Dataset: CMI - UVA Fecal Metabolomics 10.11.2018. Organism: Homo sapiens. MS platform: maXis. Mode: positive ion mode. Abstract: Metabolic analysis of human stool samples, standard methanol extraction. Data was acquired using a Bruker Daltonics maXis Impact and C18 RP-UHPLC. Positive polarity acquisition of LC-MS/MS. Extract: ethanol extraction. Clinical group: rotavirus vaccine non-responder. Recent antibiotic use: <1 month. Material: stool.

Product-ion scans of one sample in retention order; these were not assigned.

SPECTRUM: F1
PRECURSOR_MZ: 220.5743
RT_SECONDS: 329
mass/charge	norm. int.
77.0366	9
105.0331	100
108.9759	5
120.9992	4
132.9742	7
134.9883	4
136.9706	5
155.0668	5
160.9911	5
161.0344	4
162.9765	4
168.0074	4
179.0052	13
181.1490	4
187.0845	5
197.0134	40
200.0646	5
204.0333	6
204.1497	4
209.0260	4
211.9915	4
215.0220	16

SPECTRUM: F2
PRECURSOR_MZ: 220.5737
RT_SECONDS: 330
mass/charge	norm. int.
77.0395	6
95.0495	6
104.9854	4
105.0333	100
106.0381	14
108.0254	5
147.9808	6
150.9860	4
160.9895	8
163.0787	13
175.0300	5
179.0039	10
182.9657	6
197.0122	29
201.0933	4
209.0101	4
209.0669	7
212.9847	4
215.0239	23
216.0295	4
217.9470	6
218.0674	4

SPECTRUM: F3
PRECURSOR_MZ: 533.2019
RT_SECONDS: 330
mass/charge	norm. int.
77.0396	4
85.0998	5
89.0604	9
105.0336	35
106.0362	6
124.0809	7
133.0860	14
160.9919	12
163.0756	24
164.0774	4
177.1138	4
179.0011	5
197.0109	14
203.1198	3
215.0222	9
301.1117	20
362.1288	100
363.1308	6
381.1012	4
399.1113	6
503.1391	14
521.1506	5

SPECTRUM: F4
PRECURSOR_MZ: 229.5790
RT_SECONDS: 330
mass/charge	norm. int.
77.0400	30
78.0403	6
86.0882	6
93.0041	6
105.0103	10
105.0343	100
106.0352	10
117.0006	10
124.0890	8
150.9632	8
160.9921	47
163.0766	11
173.0561	7
174.9716	5
179.0038	59
180.0112	5
193.0352	5
197.0152	36
209.0640	22
211.1426	7
215.0246	44
218.0707	7

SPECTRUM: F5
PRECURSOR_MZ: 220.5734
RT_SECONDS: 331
mass/charge	norm. int.
81.0696	3
82.9460	4
92.9992	4
101.8991	3
105.0330	100
115.0076	3
117.0024	3
118.9670	3
121.1046	3
148.9727	3
160.9928	6
163.0744	17
164.9638	4
169.0034	3
197.0136	15
199.9363	3
200.0432	4
200.0559	4
209.0671	9
215.0266	12
218.0699	3
219.0328	3

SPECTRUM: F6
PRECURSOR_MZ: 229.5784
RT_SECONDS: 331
mass/charge	norm. int.
77.0388	19
84.9608	8
90.0236	7
95.0486	8
105.0337	100
105.0716	7
114.9540	7
120.0834	7
126.9822	6
154.0764	6
157.0518	8
160.9929	44
163.0771	24
178.0435	9
178.9992	25
197.0180	33
198.0164	14
209.0704	14
211.1298	8
215.0223	18
218.0724	23
220.0216	7

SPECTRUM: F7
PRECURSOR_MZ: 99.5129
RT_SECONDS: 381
mass/charge	norm. int.
78.9976	24
87.0023	12
88.0043	38
97.0086	100

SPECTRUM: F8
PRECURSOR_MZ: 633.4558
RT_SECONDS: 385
mass/charge	norm. int.
89.0593	3
109.0973	2
162.9890	2
178.1211	2
181.0149	4
183.0412	2
211.0197	3
245.1322	3
261.0309	3
261.1088	4
262.2524	3
264.1769	3
301.0741	3
331.1762	3
332.9808	2
339.2217	2
507.1243	2
587.2882	3
630.2476	9
631.2301	4
631.4260	4
633.4547	100

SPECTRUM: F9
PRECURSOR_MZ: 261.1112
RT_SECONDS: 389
mass/charge	norm. int.
99.0501	20
111.0858	9
119.0872	17
168.0575	4
217.8834	12
238.0501	11
244.1234	15
261.1141	100

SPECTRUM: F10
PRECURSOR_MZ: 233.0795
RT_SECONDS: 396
mass/charge	norm. int.
105.0671	5
111.0858	10
118.9707	6
137.0559	9
155.9743	8
156.9657	9
163.0142	7
164.9993	11
173.0660	14
174.8604	6
174.9573	9
175.0331	11
177.1270	6
194.8723	9
233.0815	100

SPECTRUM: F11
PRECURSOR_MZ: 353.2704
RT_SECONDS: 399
mass/charge	norm. int.
99.0604	24
119.9937	21
131.0759	28
138.0637	32
139.1115	27
147.0836	33
179.1027	26
181.1313	22
191.1049	22
223.0974	21
230.1442	28
249.1501	21
251.0280	23
255.2282	26
276.1591	29
295.2733	23
302.1425	23
310.9965	24
313.3055	30
315.8092	21
331.3098	23
353.2682	100

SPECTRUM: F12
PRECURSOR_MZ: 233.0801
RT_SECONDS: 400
mass/charge	norm. int.
81.0718	8
84.0896	6
85.0980	5
95.0843	18
105.0371	7
116.0172	10
116.9737	11
133.9938	11
135.9705	10
140.9569	5
151.9463	8
163.9820	7
164.9851	12
170.9472	6
176.9814	7
187.0038	14
187.9985	8
190.0022	26
191.9987	7
197.0098	6
215.0240	8
233.0806	100

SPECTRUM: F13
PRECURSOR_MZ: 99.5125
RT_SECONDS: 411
mass/charge	norm. int.
78.9996	11
79.0164	9
79.9968	26
88.0050	51
89.0021	19
90.9491	9
97.0101	100
98.0057	22

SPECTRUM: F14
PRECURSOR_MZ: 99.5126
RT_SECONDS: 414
mass/charge	norm. int.
79.0002	22
88.0043	32
97.0083	100
98.0055	29

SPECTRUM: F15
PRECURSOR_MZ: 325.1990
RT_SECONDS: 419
mass/charge	norm. int.
101.0601	20
113.0941	13
117.0727	11
117.9585	13
126.9666	14
136.0132	11
137.1400	17
151.1118	14
178.0773	14
208.0679	15
215.1039	14
215.8944	12
217.8857	14
228.0400	11
239.1451	14
243.9285	18
252.9141	14
261.9016	16
263.8969	14
268.2325	14
285.0211	15
325.2025	100

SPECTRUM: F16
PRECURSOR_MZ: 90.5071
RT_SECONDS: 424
mass/charge	norm. int.
79.9538	17
80.0895	33
88.0070	100

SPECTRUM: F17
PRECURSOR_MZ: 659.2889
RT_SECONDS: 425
mass/charge	norm. int.
123.0383	10
130.9757	8
133.0971	11
178.0964	8
179.0711	7
181.9930	14
182.0253	10
183.1075	9
187.7819	12
221.0931	10
243.0858	7
269.1527	14
305.1737	10
359.9510	8
368.1845	7
399.2219	7
453.3782	8
472.0027	9
520.2430	9
554.3594	9
638.6038	11
659.2888	100

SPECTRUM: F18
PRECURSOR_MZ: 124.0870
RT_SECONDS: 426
mass/charge	norm. int.
80.0492	14
83.0582	13
84.9329	11
98.9591	10
115.9641	27
116.9729	7
122.0265	13
124.0854	100

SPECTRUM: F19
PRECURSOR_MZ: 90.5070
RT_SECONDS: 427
mass/charge	norm. int.
85.0194	75
88.0028	100

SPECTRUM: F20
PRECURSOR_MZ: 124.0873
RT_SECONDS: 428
mass/charge	norm. int.
83.0593	11
83.9365	20
84.9410	14
88.0235	23
101.9463	14
112.9415	16
115.9658	14
116.9699	41
121.9583	17
124.0837	100

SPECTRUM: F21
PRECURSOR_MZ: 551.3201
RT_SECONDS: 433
mass/charge	norm. int.
89.0567	9
115.0753	13
115.9638	13
119.0910	10
158.9620	10
163.0740	9
164.1176	12
206.1198	9
207.0359	9
219.1805	12
225.0431	10
227.0620	10
256.1252	10
290.1961	11
371.1166	10
394.1859	11
478.2603	10
525.9335	13
529.3810	10
539.9977	11
549.2703	9
551.3201	100

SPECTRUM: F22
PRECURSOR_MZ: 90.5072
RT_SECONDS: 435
mass/charge	norm. int.
78.9300	100
78.9968	98
87.0053	81
88.0040	67

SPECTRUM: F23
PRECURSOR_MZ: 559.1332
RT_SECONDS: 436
mass/charge	norm. int.
83.0887	4
99.0483	4
99.0792	4
123.0441	4
154.9930	4
161.1352	5
193.0895	4
213.1312	3
224.0586	5
225.0475	5
264.8620	5
267.1663	4
285.0247	10
357.0719	5
358.0587	5
383.0736	4
403.2326	8
491.1634	4
497.0547	4
528.6997	4
557.3509	4
559.1345	100

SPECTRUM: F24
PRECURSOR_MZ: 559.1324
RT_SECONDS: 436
mass/charge	norm. int.
75.0439	5
80.0247	5
129.0443	5
131.0854	5
138.0138	5
138.0615	4
153.1274	5
205.1051	5
226.0428	8
227.0545	5
233.7810	4
299.0678	5
300.0632	4
315.2820	5
355.0682	5
357.0690	7
360.0383	4
431.0776	5
440.3895	4
481.7967	5
520.7075	5
559.1332	100

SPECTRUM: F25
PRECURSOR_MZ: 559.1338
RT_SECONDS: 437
mass/charge	norm. int.
92.0624	6
144.0878	7
151.1572	7
163.1128	6
211.0100	6
223.0684	7
224.0546	6
227.0445	7
242.7530	6
255.1271	6
277.2437	8
299.0612	6
301.0616	6
313.2786	6
357.0665	8
372.1099	6
373.0996	11
426.0950	6
495.3884	6
556.3910	7
557.3845	6
559.1345	100

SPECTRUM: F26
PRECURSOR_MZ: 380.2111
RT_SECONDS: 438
mass/charge	norm. int.
131.0014	20
140.9986	23
143.0040	25
145.9987	19
152.9933	20
154.9970	42
181.0201	41
185.0174	25
189.0076	39
195.0713	23
199.0054	30
199.0317	21
203.0234	62
211.0806	28
213.0304	21
225.0436	24
231.0543	22
237.1177	25
337.1684	32
339.1813	100
357.1938	79
359.1982	19

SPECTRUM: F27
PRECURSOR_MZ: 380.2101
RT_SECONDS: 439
mass/charge	norm. int.
131.0041	38
153.0029	27
153.0223	42
169.0177	26
170.9958	29
174.9903	23
181.0522	28
185.0125	36
187.0057	33
189.0054	57
191.0102	21
195.0723	27
199.0244	30
205.0193	21
213.0188	25
227.0585	25
337.1661	55
339.1825	99
341.1867	21
357.1887	100
359.1920	21
378.1873	21

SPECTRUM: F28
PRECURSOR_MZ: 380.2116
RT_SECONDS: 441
mass/charge	norm. int.
85.0992	25
156.9982	19
157.0138	16
176.9826	25
185.0087	25
187.0057	16
187.0647	16
189.0050	64
193.0552	17
199.0021	34
203.0197	24
205.0172	18
227.0303	24
227.0598	30
241.0710	18
243.0659	28
251.1342	25
259.0950	19
337.1661	46
339.1870	94
357.1991	100
358.2001	23

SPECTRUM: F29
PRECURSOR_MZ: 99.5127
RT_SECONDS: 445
mass/charge	norm. int.
78.9979	15
88.0039	57
89.0000	7
97.0098	100
98.0061	23

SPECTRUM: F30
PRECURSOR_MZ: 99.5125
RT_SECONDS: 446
mass/charge	norm. int.
78.9982	6
79.9971	9
88.0037	46
89.0037	10
97.0098	100
98.0093	42

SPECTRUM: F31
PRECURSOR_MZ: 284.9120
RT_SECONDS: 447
mass/charge	norm. int.
95.0865	28
123.1195	19
135.9249	14
151.9820	14
174.9742	16
192.8759	22
210.8842	36
215.8922	15
217.0381	17
218.0144	14
230.8965	17
233.0321	16
240.8737	14
243.8880	30
246.9121	19
252.9092	16
253.9102	21
261.8989	100
263.8903	28
269.9174	15
279.9068	37
281.8993	17

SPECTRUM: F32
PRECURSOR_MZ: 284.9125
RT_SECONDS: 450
mass/charge	norm. int.
115.9622	42
128.1068	22
132.9727	21
139.1115	27
167.1045	15
169.0869	15
195.9941	18
210.8830	22
212.8782	24
213.8865	22
215.8879	62
217.8838	20
233.8984	15
243.8873	35
244.8841	28
251.9153	40
252.9115	18
253.9094	18
261.8983	100
262.8859	18
279.9071	75
280.9132	15

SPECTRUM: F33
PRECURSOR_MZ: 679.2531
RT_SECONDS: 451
mass/charge	norm. int.
85.1044	10
119.0089	9
126.0566	10
131.0734	10
161.0910	12
195.1127	10
219.8793	10
319.0621	8
337.1062	46
338.1076	20
338.9927	9
363.2805	9
364.1528	10
365.1357	100
366.1421	31
367.2231	8
379.2254	10
464.8221	8
486.2621	10
548.3442	8
622.0155	9
646.4172	9

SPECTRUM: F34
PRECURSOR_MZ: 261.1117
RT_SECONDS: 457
mass/charge	norm. int.
115.9671	9
116.9716	14
131.9971	5
133.9751	7
174.8607	5
194.9873	5
202.8696	8
207.8903	6
215.8864	11
218.8856	5
223.8973	4
230.8616	5
233.8856	8
236.8928	6
238.8853	6
245.1795	6
255.9071	7
256.8878	6
261.1100	100

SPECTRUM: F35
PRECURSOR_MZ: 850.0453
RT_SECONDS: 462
mass/charge	norm. int.
81.0731	13
164.9604	11
166.1390	10
210.8300	9
228.9069	14
239.0095	9
247.9281	16
330.2960	9
360.7474	9
371.8896	10
439.3407	11
563.3647	9
563.9470	9
655.9522	9
666.6294	10
675.9409	17
676.0018	19
753.7978	11
766.5872	10
808.0045	100
809.0148	19
850.0356	11

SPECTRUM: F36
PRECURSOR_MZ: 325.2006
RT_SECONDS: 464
mass/charge	norm. int.
91.0550	19
126.9674	36
157.0463	15
174.9931	19
183.0122	18
183.1407	17
192.8747	28
222.8687	18
228.8931	42
230.8771	18
243.8924	27
245.8806	20
249.8949	16
253.9038	21
261.8966	33
262.9017	35
263.8978	20
279.9036	41
281.9072	15
284.0091	23
323.1509	21
325.1970	100

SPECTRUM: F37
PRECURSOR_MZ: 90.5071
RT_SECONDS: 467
mass/charge	norm. int.
78.9989	19
84.9967	34
88.0036	100
88.9996	7

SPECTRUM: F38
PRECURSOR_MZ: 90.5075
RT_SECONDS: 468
mass/charge	norm. int.
78.9997	71
83.9970	17
88.0045	100
89.0028	20

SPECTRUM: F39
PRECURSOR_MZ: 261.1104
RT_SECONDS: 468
mass/charge	norm. int.
116.9718	9
119.9574	9
130.0704	6
139.9668	5
146.0836	12
182.0129	5
189.0128	7
192.8734	5
220.8645	9
222.8640	7
237.8988	13
240.8751	3
240.9352	11
245.8777	6
255.9038	6
256.8885	8
261.1115	100

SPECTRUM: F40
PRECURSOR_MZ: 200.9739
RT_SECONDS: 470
mass/charge	norm. int.
75.9481	11
96.9355	25
113.9371	19
120.0072	11
125.9623	5
126.9711	14
147.1171	10
159.9465	12
177.9550	42
182.9618	11
183.9687	20
184.9619	9
187.9518	14
200.9752	100

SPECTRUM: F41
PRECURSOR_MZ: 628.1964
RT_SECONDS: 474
mass/charge	norm. int.
91.0583	25
190.9983	17
207.0306	23
209.0089	23
215.1463	17
223.0655	54
224.0647	19
225.0428	48
265.0230	20
266.9982	37
271.0891	21
281.0497	28
283.0344	19
285.0086	55
299.0609	41
355.0693	96
356.0811	36
359.0312	41
371.1096	100
372.1107	23
430.0952	17
445.1202	24

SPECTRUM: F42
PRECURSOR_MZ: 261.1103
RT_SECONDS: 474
mass/charge	norm. int.
81.0688	68
97.0611	53
116.9711	38
128.9827	58
133.9812	72
169.1039	40
185.8779	45
189.0114	87
192.8774	74
204.8674	32
220.8639	49
220.9910	36
230.8756	60
232.8568	47
232.9039	60
233.8768	62
233.9034	100
239.8846	40
249.8835	68
251.9155	60

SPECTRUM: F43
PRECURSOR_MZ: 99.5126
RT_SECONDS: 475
mass/charge	norm. int.
78.9969	17
79.9980	7
81.9842	11
84.9450	8
88.0038	100
91.0082	8
93.0015	10
97.0091	98
98.0043	21

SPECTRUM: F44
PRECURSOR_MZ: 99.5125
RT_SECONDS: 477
mass/charge	norm. int.
75.9361	11
78.9980	13
83.9652	7
83.9996	11
84.9456	6
88.0031	72
89.0026	62
92.9491	6
96.9567	3
97.0090	100
98.0073	43

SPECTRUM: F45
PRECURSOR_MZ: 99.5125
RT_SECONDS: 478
mass/charge	norm. int.
78.9927	6
80.0919	7
84.9475	5
88.0043	40
89.0037	11
97.0092	100
98.0089	26

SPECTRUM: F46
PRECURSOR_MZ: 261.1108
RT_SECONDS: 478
mass/charge	norm. int.
115.9649	15
125.0981	15
126.9672	13
137.9734	25
152.9913	11
159.9694	12
190.0004	12
194.9970	14
208.0186	14
216.0692	21
228.8941	15
233.9044	22
234.9070	15
235.9038	18
237.8961	19
238.8817	13
239.0050	15
243.1125	13
245.8816	13
246.0963	11
254.9146	13
261.1084	100

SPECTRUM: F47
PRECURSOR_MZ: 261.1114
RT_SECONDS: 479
mass/charge	norm. int.
98.9636	10
115.9643	24
116.9710	35
117.9581	7
123.0770	7
157.0999	11
158.9557	10
177.0124	12
189.0719	8
202.8714	13
214.8869	7
217.9048	14
228.8870	10
230.8703	7
231.8694	9
233.9086	17
238.8651	11
239.8828	9
243.8868	28
251.9152	27
255.9055	16
261.1150	100

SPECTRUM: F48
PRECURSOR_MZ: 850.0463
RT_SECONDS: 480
mass/charge	norm. int.
79.0539	9
123.0431	13
124.0468	7
153.9889	7
154.9973	10
163.1453	8
171.9665	7
175.9899	8
197.1160	9
203.0479	8
245.9375	8
249.1162	9
251.2428	9
264.2715	8
292.9249	7
359.9467	9
655.2893	8
673.5852	11
693.9969	19
808.0024	100
808.2889	8
809.0043	39

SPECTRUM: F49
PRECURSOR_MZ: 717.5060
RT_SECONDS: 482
mass/charge	norm. int.
81.0300	47
99.0789	34
101.0974	30
123.0402	24
137.1048	27
143.9955	22
157.1010	25
175.1344	44
186.1295	100
190.9039	23
215.1505	24
216.1891	29
282.2807	26
302.2091	26
313.2030	32
331.2030	52
389.2556	68
447.2950	35
505.3331	44
506.3360	46
563.3838	39
621.4221	48

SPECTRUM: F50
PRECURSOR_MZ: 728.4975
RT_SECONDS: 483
mass/charge	norm. int.
84.0874	6
99.0804	6
107.0890	8
108.0901	10
117.0930	18
147.0553	7
177.1165	6
215.1494	17
216.1236	6
224.1669	7
249.0038	6
291.1675	10
311.0528	5
337.1015	9
432.0130	7
542.0038	6
563.3682	12
621.4224	14
625.4041	6
680.4567	8
726.5145	6
728.4965	100

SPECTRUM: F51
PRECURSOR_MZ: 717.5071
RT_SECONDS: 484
mass/charge	norm. int.
81.0304	100
87.0437	30
99.0804	46
117.0936	54
157.1043	62
157.1274	36
175.1327	82
186.1248	44
206.1397	37
215.1459	71
306.2802	51
307.2813	41
313.1999	30
337.1018	39
389.2562	49
447.2922	54
505.3337	46
561.3707	35
563.3726	48
620.4022	30
621.4332	33
679.4854	35

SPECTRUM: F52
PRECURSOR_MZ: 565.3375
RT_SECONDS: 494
mass/charge	norm. int.
82.0740	7
96.0455	9
136.1202	9
150.9849	7
195.0714	10
209.0150	9
232.1058	7
281.2997	35
282.2786	47
283.2838	12
299.2885	12
299.3164	7
309.3247	14
310.3150	42
311.3119	24
312.3093	8
327.2526	7
327.3343	16
365.7549	8
417.2516	8
548.4949	8
565.3381	100

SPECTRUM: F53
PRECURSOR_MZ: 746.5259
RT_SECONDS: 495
mass/charge	norm. int.
81.0306	100
87.0437	42
99.0793	36
115.0751	27
117.0910	82
157.1039	75
175.1340	80
186.1246	49
206.1409	55
233.1778	36
244.1653	39
331.2072	38
389.2467	56
447.2897	84
505.3324	43
506.3258	34
563.3708	44
564.3711	28
621.4096	42
679.4476	40
687.1335	33
744.8390	31

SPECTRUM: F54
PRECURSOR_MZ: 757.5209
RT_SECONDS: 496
mass/charge	norm. int.
99.0844	5
117.0821	4
123.0423	4
157.1215	4
157.9919	4
169.9728	4
184.0740	10
186.1289	7
187.9083	4
197.9574	5
258.0698	5
270.1439	4
271.1222	4
338.1068	4
344.1682	4
365.0934	4
388.2818	5
564.3847	4
617.5266	6
661.4310	4
707.5546	6
757.5187	100

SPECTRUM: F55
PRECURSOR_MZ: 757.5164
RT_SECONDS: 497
mass/charge	norm. int.
97.0683	3
117.0900	2
124.9988	3
127.0378	3
149.0654	3
158.9753	2
159.1073	2
175.9855	2
184.0821	3
186.1242	3
215.1389	2
244.1602	3
331.2188	3
342.7208	2
447.3051	4
555.5478	2
561.3668	2
591.4930	2
607.1592	2
680.4648	4
755.6380	3
757.5189	100

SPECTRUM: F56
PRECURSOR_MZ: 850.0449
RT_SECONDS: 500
mass/charge	norm. int.
99.0823	5
100.0821	5
146.9684	5
212.9146	12
224.2527	5
244.1495	5
245.9419	10
247.9313	6
257.1042	5
337.1028	6
359.9345	6
384.7420	5
543.9608	5
635.6389	5
655.9707	7
675.9814	16
682.6609	5
694.0304	5
711.8503	4
808.0071	100
809.0038	15
850.0568	5

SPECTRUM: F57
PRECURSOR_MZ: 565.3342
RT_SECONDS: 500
mass/charge	norm. int.
137.1364	7
140.0396	6
149.0991	7
169.1047	7
169.1999	7
184.0735	14
188.9100	9
239.8965	8
252.9411	7
264.2401	7
281.2954	16
282.2836	25
283.2809	9
297.1735	8
310.3163	44
327.2069	10
327.3365	18
328.8248	6
342.3246	6
373.1185	6
415.1958	7
565.3395	100

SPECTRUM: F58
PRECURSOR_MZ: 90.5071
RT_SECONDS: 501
mass/charge	norm. int.
84.9440	71
88.0008	100

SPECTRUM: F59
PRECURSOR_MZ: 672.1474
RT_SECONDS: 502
mass/charge	norm. int.
81.0306	30
87.0456	46
99.0791	35
101.0956	21
108.0861	100
115.0751	50
117.0919	56
137.1070	60
157.1077	21
157.1230	26
166.1279	30
168.0702	20
173.1192	22
175.1382	23
195.1454	22
195.8087	17
233.1751	34
273.1871	17
505.3372	21
563.3889	26
621.4222	18
622.4214	22

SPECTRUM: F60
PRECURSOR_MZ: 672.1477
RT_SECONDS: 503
mass/charge	norm. int.
79.0624	12
81.0310	16
87.0441	38
99.0808	48
101.0970	21
108.0864	100
115.0756	25
117.0915	88
137.1069	45
157.1230	19
166.1274	16
175.1348	39
177.1170	16
186.1276	16
195.1514	37
224.1706	16
233.1756	16
235.1612	20
291.2190	31
447.2929	22
505.3301	22
563.3802	13

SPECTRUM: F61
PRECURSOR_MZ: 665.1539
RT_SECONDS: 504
mass/charge	norm. int.
87.0464	51
99.0811	53
101.0937	15
108.0874	52
115.0755	55
117.0906	100
123.0378	13
135.1090	12
137.0690	11
158.1257	15
159.1334	10
175.1337	77
204.1591	10
219.1174	11
225.0442	18
233.1778	26
234.1813	12
264.2728	10
319.6855	12
351.2319	10
662.9403	10
663.5366	19

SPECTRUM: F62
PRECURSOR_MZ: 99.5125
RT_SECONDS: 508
mass/charge	norm. int.
78.9989	23
79.9987	7
83.9948	8
88.0040	68
89.0035	23
91.9873	6
93.9997	7
97.0092	100
98.0047	23

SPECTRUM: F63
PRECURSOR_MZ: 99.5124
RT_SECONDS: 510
mass/charge	norm. int.
76.9338	3
78.9981	8
79.9980	8
83.9949	5
88.0053	45
89.0040	10
92.9498	7
97.0095	100
97.9928	3
98.0098	4
